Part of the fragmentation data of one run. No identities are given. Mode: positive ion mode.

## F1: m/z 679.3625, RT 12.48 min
335.3470 3
373.1207 4
421.4205 9
529.3809 4
561.0705 15
562.9138 8
594.0195 10
594.8157 5
597.5479 4
619.2904 15
621.0372 19
635.3683 3
641.1462 3
643.3057 5
649.2206 4
660.6815 13
661.4537 38
662.4894 100

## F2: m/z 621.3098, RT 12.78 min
377.0890 5
509.1717 17
565.2239 100
591.2970 4
621.3158 60

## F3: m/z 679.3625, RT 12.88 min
267.0757 3
309.3162 3
487.8123 10
593.7415 8
594.5663 10
597.0880 5
618.7397 4
619.5625 6
620.9132 10
621.8984 5
634.8444 5
651.4119 3
661.4556 100
662.5002 74

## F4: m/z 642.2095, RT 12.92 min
149.0446 4
221.0839 5
223.0641 12
237.0790 47
266.9981 18
281.0505 26
285.0094 16
299.0621 11
341.0170 16
355.0697 100
359.0284 7
371.1000 6
429.0902 6

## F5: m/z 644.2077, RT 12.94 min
223.0535 8
225.0756 3
355.0644 13
356.0720 8
357.0479 19
371.0433 15
372.1432 11
373.0945 27
445.1586 5
446.2057 5
447.1206 16
579.1089 4
593.5557 4
595.0436 100
609.1016 17

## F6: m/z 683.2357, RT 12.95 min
339.3361 25
340.3826 12
371.0935 8
460.9791 18
469.3101 9
477.1712 5
483.3786 14
497.4879 6
561.5696 5
581.2383 10
595.0000 100
595.9952 13
597.3433 16
598.0543 10
598.8109 9
600.2818 8
601.2626 9
623.2115 13
624.8459 11
625.5118 19
639.9671 5
643.3372 5
646.7310 5
653.1718 5
656.4371 5
664.5399 6
665.5752 49
666.5684 58

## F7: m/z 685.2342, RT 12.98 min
184.0751 8
355.0191 7
429.1974 15
448.7730 7
462.9596 11
549.5654 8
552.6816 14
554.4348 7
564.0917 6
565.2761 6
569.5662 12
579.3651 8
584.5900 6
587.3186 11
594.7968 6
597.0530 44
598.0009 9
600.0067 13
600.8348 9
602.9919 25
624.6988 12
625.3143 28
646.6969 19
656.4476 7
663.1880 10
666.3819 21
667.5367 100
668.5339 88

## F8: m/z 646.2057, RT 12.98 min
223.1090 4
225.1697 6
226.1008 3
355.1626 3
356.1537 4
357.0688 15
358.0300 8
359.1167 7
372.1504 7
373.1329 22
374.0707 12
375.0955 17
447.2156 11
448.1187 7
449.1670 13
581.2360 5
597.0461 100
611.2162 14
629.5635 4

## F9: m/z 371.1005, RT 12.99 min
149.0446 8
266.9987 96
268.9783 4
281.0509 13
285.0093 99
299.0615 5
339.0381 4
355.0697 100

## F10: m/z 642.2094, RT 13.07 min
151.9402 3
163.0618 6
168.9847 3
207.0299 3
221.0829 6
223.0640 16
226.0092 4
237.0792 58
266.9980 17
281.0508 28
285.0085 14
299.0613 10
319.8487 3
341.0183 19
355.0696 100
359.0293 8
371.1028 5
387.3531 3
429.0885 7
437.1711 3

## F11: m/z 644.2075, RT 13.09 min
223.1036 9
355.1093 14
356.1269 7
357.0805 21
371.0531 14
372.1252 10
373.0472 26
445.1835 7
446.2537 5
447.1441 11
579.1470 6
595.0685 100
609.1717 12

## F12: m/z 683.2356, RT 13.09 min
280.9034 9
405.4114 6
410.4094 5
460.9993 12
462.7034 7
469.1742 9
494.8494 6
548.4690 8
565.1746 7
569.5390 6
595.0112 100
598.2239 28
599.0026 8
601.2411 14
620.5765 6
623.2214 17
624.1044 12
625.2863 14
625.9509 18
627.7700 8
638.5470 10
641.4774 7
644.8615 14
646.4473 6
647.2995 6
652.6996 13
657.9849 5
665.5253 32

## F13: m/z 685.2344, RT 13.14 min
415.3513 5
429.1987 6
430.1373 29
457.3835 8
496.2881 6
566.9214 5
569.0366 9
587.5627 7
595.6996 10
596.8951 41
597.9860 8
599.8887 19
600.9240 18
602.9976 17
604.0107 11
608.5742 7
624.8046 11
625.6140 7
627.1263 17
640.8846 12
642.0511 6
649.2499 18
650.3062 9
656.7682 5
661.4180 9
667.4562 100
668.5709 76
676.5503 6

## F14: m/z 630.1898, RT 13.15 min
104.1067 5
128.9529 5
207.0325 8
223.0632 44
225.0426 11
266.9985 20
281.0509 41
285.0098 17
299.0611 14
339.0339 3
341.0168 8
355.0694 100
371.1000 7
418.2439 3
570.3587 8
571.3700 4

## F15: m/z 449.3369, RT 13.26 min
85.1208 12
137.1165 11
222.1825 11
290.3448 21
291.2809 23
308.2149 11
310.3731 8
324.3432 11
333.2446 8
363.9358 39
364.9359 35
366.9575 19
375.0988 10
377.2360 11
385.9893 12
387.0058 10
389.1924 53
390.0720 12
391.0560 53
391.9928 27
393.1475 45
395.2767 14
405.0988 8
413.1665 19
430.7365 21
431.4681 100
432.4429 23
433.0434 18

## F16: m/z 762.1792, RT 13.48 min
147.0655 26
149.0448 46
167.0554 3
184.0731 4
207.0326 4
221.0843 33
225.0427 5
239.0948 6
266.9980 3
281.0514 10
299.0620 5
326.9661 4
341.0176 4
344.9740 4
355.0694 5
400.9842 27
415.0362 5
418.9962 4
460.9513 29
534.9693 100

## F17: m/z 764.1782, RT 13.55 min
97.0895 11
102.9979 14
147.0654 35
149.0452 52
162.1404 12
178.8846 11
184.0742 15
221.0834 24
222.0841 16
292.0394 14
374.3962 12
393.2217 14
397.2009 13
400.9823 19
416.1145 11
462.5161 12
462.9504 24
471.2986 12
498.5742 13
534.9803 14
535.9730 33
536.9677 100
687.5905 11
713.9737 13

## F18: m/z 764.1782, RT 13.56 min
713.0756 44
728.4849 22
729.1556 100

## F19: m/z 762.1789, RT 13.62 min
147.0654 29
149.0447 44
167.0547 3
207.0322 5
221.0841 35
225.0426 6
239.0941 6
281.0508 11
285.0096 4
299.0604 5
326.9651 5
341.0167 4
344.9773 3
355.0688 6
400.9844 28
415.0370 6
418.9941 5
460.9512 32
534.9693 100

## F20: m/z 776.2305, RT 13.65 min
223.0679 5
281.0309 21
297.0541 9
299.0303 6
341.0438 5
355.0963 20
371.0865 32
389.0059 5
429.0721 29
445.0980 27
503.0791 61
519.1104 13
725.1765 4
739.7180 5
741.0786 100

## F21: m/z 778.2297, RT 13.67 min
281.0898 9
283.0276 6
296.9786 4
299.0874 5
355.0834 10
356.0392 4
356.9960 6
371.0757 7
372.0751 6
373.1052 12
429.0661 5
430.2603 4
431.1935 11
445.1102 5
446.1949 5
447.1021 11
503.0604 11
504.1309 9
505.0403 32
521.1091 6
727.1250 4
741.4565 6
743.0278 100

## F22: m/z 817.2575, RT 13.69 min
184.0882 6
438.2032 4
480.1290 5
496.4031 17
506.3522 4
594.2864 5
595.1169 4
677.3421 4
693.1187 5
695.7003 33
696.4937 100
697.6489 37
699.4141 5
711.7873 7
729.0190 4
732.1754 12
735.1937 6
739.5537 5
753.4396 4
756.4810 4
757.4634 14
758.9125 6
759.7586 5
781.6714 6
798.9246 15
799.7098 52
800.6277 17
807.9608 7

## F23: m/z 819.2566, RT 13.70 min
222.0288 16
375.1399 100
380.3308 36
481.3806 26
506.6538 19
597.0782 19
671.6055 26
695.4225 21
696.5203 32
697.7188 16
698.5437 45
703.1909 19
707.2735 22
728.9822 21
729.6500 38
734.2393 82
734.8556 15
737.4496 53
759.2582 95
760.8677 43
761.6113 19
774.3547 18
783.2469 20
789.3087 43
793.7731 16
800.8088 36
801.6582 90
802.7126 54

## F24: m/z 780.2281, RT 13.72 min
281.0070 4
283.0381 6
300.0393 4
301.1561 3
355.0763 3
356.1260 4
357.1356 8
371.1662 5
372.1241 4
373.1179 12
374.0882 5
375.1312 5
429.1074 3
431.0945 11
432.0961 6
433.1203 10
447.0845 8
448.1160 6
449.0826 6
504.1921 3
505.1610 16
506.0151 7
507.0651 15
522.2277 3
694.8510 4
695.5699 77
743.3629 5
745.0380 100

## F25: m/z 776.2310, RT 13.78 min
281.0129 20
297.1341 9
299.0863 3
340.9903 5
355.0293 20
371.0769 30
389.1018 5
429.0320 27
445.0926 22
503.0167 53
519.1820 10
739.7113 8
741.0460 100
741.6954 3

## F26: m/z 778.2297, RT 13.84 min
281.0900 15
283.1759 5
297.0879 4
299.0699 5
355.1362 12
356.2421 4
357.1757 8
371.1370 10
372.2196 5
373.1937 12
388.9022 7
429.1921 7
430.1786 8
431.0992 12
445.1385 11
446.1508 9
447.0762 10
503.0417 13
504.1151 7
505.1328 30
521.2457 4
692.8976 3
696.4816 5
718.3018 4
743.0924 100
760.0063 4
760.6343 3
761.7531 8

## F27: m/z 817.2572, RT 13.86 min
341.2543 6
547.3257 6
657.2451 6
675.3926 8
695.5365 7
696.5884 18
697.5898 26
701.3907 6
711.5051 9
719.4977 9
725.3974 9
731.7957 29
732.6556 34
735.2312 7
743.1542 8
751.4589 7
754.0715 8
756.4092 10
757.3287 21
758.7585 21
759.3898 25
772.9673 14
773.8359 5
788.1485 7
798.7347 23
799.6617 100
800.7135 44
808.6890 6

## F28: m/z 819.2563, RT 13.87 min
380.2752 20
381.2071 13
471.4714 12
507.0928 11
541.1014 14
547.4409 14
600.7303 11
659.5612 21
680.3472 10
682.8973 10
698.7007 10
699.5280 20
713.5161 13
717.6990 10
734.2292 62
735.0421 11
736.8692 16
737.7259 20
751.2374 16
756.9122 15
759.3914 74
760.3987 29
761.2581 25
763.2975 14
775.3467 16
789.4730 16
800.7621 39
801.7280 100

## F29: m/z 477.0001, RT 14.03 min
326.3081 4
357.1894 10
358.3017 4
361.0429 3
395.0225 4
417.0653 4
419.4074 5
420.2080 7
432.0121 4
433.0451 4
437.0086 4
441.3221 4
444.0737 8
445.2181 4
448.2852 4
458.5289 15
459.3572 100
460.1281 62
461.0667 39
462.1553 7

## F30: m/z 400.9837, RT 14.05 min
199.1313 4
255.2962 5
256.2452 6
271.0611 5
275.3051 3
283.2976 5
299.1362 18
300.1538 30
301.1281 7
311.2581 4
315.2244 4
316.0988 4
327.0537 7
341.1361 7
343.0116 15
345.1353 3
356.8439 4
365.3094 15
382.3483 12
383.2829 34
385.8979 100
387.8628 3

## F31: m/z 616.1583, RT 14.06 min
479.0325 8
566.2307 4
567.0977 44
583.0818 24
599.0912 100

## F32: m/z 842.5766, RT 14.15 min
352.2217 19
521.3659 15
547.5145 22
579.9547 23
608.6534 24
610.4832 28
624.8699 11
625.7462 12
627.8687 14
695.1736 5
712.6596 23
722.4951 46
724.3252 17
747.2087 11
757.6993 36
762.0593 10
770.4175 11
782.5873 29
783.3264 10
784.6089 56
785.5684 17
803.6729 18
807.0474 27
820.1247 9
824.5392 100
825.5430 49

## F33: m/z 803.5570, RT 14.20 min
203.1437 8
204.1084 7
219.1036 100
220.1479 87
221.1332 18
561.2755 4
729.4852 4
730.4117 16
784.9800 6
785.8719 15
786.5466 58

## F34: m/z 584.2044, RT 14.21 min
237.0967 35
238.0816 20
239.0668 13
311.1148 3
312.1197 3
371.1008 4
372.0854 6
373.0901 5
533.2820 10
534.2634 100
535.1171 94

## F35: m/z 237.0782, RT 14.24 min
104.1338 100
121.1290 5
123.0455 4
137.1685 10
146.0805 5
158.9553 9
165.1054 6
167.0653 6
171.0463 10
177.1077 14
177.9703 4
201.1221 12
205.1239 5
207.1646 25
218.2365 9
219.2618 56
223.0939 6
225.0822 5

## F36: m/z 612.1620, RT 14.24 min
149.0440 17
158.8860 12
207.0320 13
223.0640 62
281.0509 86
297.0876 15
299.0630 29
325.9624 11
340.2285 13
352.8776 12
355.0700 100
420.1074 14
436.7332 11
464.8907 11
482.9185 12
534.6950 14
539.4051 11
574.8237 12
578.3712 11

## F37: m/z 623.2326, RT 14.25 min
161.0804 6
173.0848 5
225.0422 25
226.0542 10
229.0805 12
239.0923 26
240.0278 8
281.2079 7
295.2275 6
296.1957 5
313.3144 24
337.2158 8
338.3203 20
339.3801 9
367.3268 6
415.1203 59
416.1387 100
417.2148 34
510.0512 8
511.3036 10
535.0709 9
538.0186 6
563.3131 5
565.2868 11
566.3477 31
567.3575 45
605.5621 13
608.4238 6

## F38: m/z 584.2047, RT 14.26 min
237.0791 74
238.0796 44
239.0757 100
240.0767 22
241.0719 16
311.1006 3
313.0953 8
314.0927 4
315.0932 4

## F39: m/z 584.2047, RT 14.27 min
237.0755 12
238.0649 10
239.0775 17
240.0525 6
241.1475 4
373.1314 4
536.0627 43
537.1238 100

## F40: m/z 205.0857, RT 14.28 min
191.0007 100

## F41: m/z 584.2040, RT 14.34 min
237.0644 21
238.0668 10
239.0877 14
373.1086 4
534.2235 26
535.1243 100

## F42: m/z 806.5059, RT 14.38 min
241.0655 8
370.1310 51
588.3004 100
806.5009 91

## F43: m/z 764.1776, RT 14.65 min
625.0865 3
657.0891 13
713.2175 4
729.1268 12
745.2855 3
746.9669 100

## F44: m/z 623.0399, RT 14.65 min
147.0656 15
149.0448 24
221.0843 6
400.9846 11
460.9516 7
534.9696 100

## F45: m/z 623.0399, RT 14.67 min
221.1253 3
400.9341 13
460.9176 8
534.9826 100

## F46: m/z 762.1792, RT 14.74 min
147.0655 32
149.0447 56
167.0556 3
184.0733 5
207.0318 5
221.0841 17
223.0637 11
225.0439 6
239.0957 4
266.9997 5
281.0508 25
285.0095 5
299.0615 10
326.9664 7
341.0184 6
344.9779 4
355.0699 23
359.0278 5
400.9843 75
415.0363 16
418.9952 13
460.9510 37
475.0026 24
489.0549 13
534.9695 100
549.0200 7

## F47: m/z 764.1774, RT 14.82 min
147.0654 29
149.0448 60
184.0725 17
221.0845 22
223.0639 35
266.9986 12
281.0511 32
282.0509 16
283.0476 14
299.0602 14
300.0642 13
326.9602 11
355.0706 30
356.0689 18
357.0709 26
400.9853 85
401.9857 41
402.9827 100
417.0332 27
418.9936 13
419.9998 12
420.9921 25
462.9514 15
475.0014 22
476.0049 13
476.9998 37
491.0536 26
536.9669 25

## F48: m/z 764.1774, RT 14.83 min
491.0278 4
507.1667 6
581.0956 10
713.1522 8
729.1304 100
747.0699 8

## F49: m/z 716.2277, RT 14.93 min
147.0656 5
149.0446 10
163.0607 3
207.0319 4
221.0842 6
223.0635 14
225.0428 6
237.0791 62
266.9986 19
281.0509 32
285.0095 18
299.0615 13
341.0172 57
355.0697 100
359.0282 22
371.1010 5
429.0878 15

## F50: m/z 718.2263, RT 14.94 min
147.0652 9
149.0446 18
207.0319 9
223.0638 20
225.0443 11
237.0790 100
238.0799 27
239.0760 36
266.9983 20
267.9990 9
268.9962 13
281.0507 37
282.0511 14
283.0476 22
285.0092 24
287.0058 13
299.0603 13
341.0170 52
342.0177 30
343.0152 56
355.0695 91
356.0701 56
357.0670 98
359.0284 21
360.0280 15
361.0249 24
429.0894 10
431.0869 19

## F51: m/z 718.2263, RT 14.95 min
281.0529 4
297.0825 5
299.0291 4
355.0404 11
356.0564 6
357.0559 12
371.0884 12
372.1053 6
373.0901 14
429.0610 29
430.0909 26
431.0768 63
445.1169 14
446.0942 11
447.0815 33
521.1690 6
653.0193 13
667.3701 5
669.0368 100
682.2629 3
683.1804 52

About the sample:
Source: Homo sapiens
Material: plasma
Method: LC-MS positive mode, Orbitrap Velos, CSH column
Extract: modified Folch chloroform/methanol
Project: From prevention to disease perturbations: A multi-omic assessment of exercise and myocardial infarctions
